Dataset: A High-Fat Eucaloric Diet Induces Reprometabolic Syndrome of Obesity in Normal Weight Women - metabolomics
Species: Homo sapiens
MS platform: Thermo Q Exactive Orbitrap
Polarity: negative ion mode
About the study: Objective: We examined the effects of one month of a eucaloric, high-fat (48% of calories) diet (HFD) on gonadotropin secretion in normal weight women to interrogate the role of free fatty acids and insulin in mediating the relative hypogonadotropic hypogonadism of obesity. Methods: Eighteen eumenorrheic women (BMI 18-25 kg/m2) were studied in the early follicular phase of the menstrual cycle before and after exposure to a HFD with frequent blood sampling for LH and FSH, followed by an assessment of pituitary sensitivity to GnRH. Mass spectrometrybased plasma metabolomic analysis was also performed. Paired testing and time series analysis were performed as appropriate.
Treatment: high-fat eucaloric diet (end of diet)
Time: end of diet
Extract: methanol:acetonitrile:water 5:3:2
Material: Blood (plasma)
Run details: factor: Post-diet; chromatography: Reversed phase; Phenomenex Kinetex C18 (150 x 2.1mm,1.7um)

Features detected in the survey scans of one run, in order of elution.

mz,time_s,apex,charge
75.701,151,9.3e4,-
481.303,151,9.2e4,-
162.086,151,8.2e4,-
137.082,151,7.6e4,-
84.020,151,6.2e4,-
753.228,151,1.1e5,-
671.269,151,8.7e4,-
437.328,151,6.7e4,-
465.359,151,1.2e5,-
147.075,151,8.3e4,-
291.112,151,8.3e4,-
185.057,151,8.0e4,-
431.318,151,5.2e4,-
340.204,151,4.9e4,-
151.070,152,9.3e4,-
124.014,152,9.3e4,-
173.065,152,8.4e4,-
270.111,152,7.3e4,-
231.089,152,6.9e4,-
215.068,152,6.7e4,-
238.110,152,6.1e4,-
267.100,152,5.8e4,-
345.205,152,1.3e5,-
744.550,152,5.0e4,-
93.399,152,4.4e4,-
607.514,152,2.6e5,1
492.282,152,2.1e5,-
685.491,152,1.5e5,-
456.271,152,1.3e5,-
323.223,152,1.3e5,-
507.191,152,5.1e4,-
221.104,152,5.0e4,-
171.102,153,2.0e5,-
671.298,153,8.8e4,-
421.300,153,7.9e4,-
389.344,153,7.3e4,-
373.278,153,7.0e4,-
239.202,153,2.3e5,-
87.019,154,6.3e4,-
135.894,154,1.6e5,-
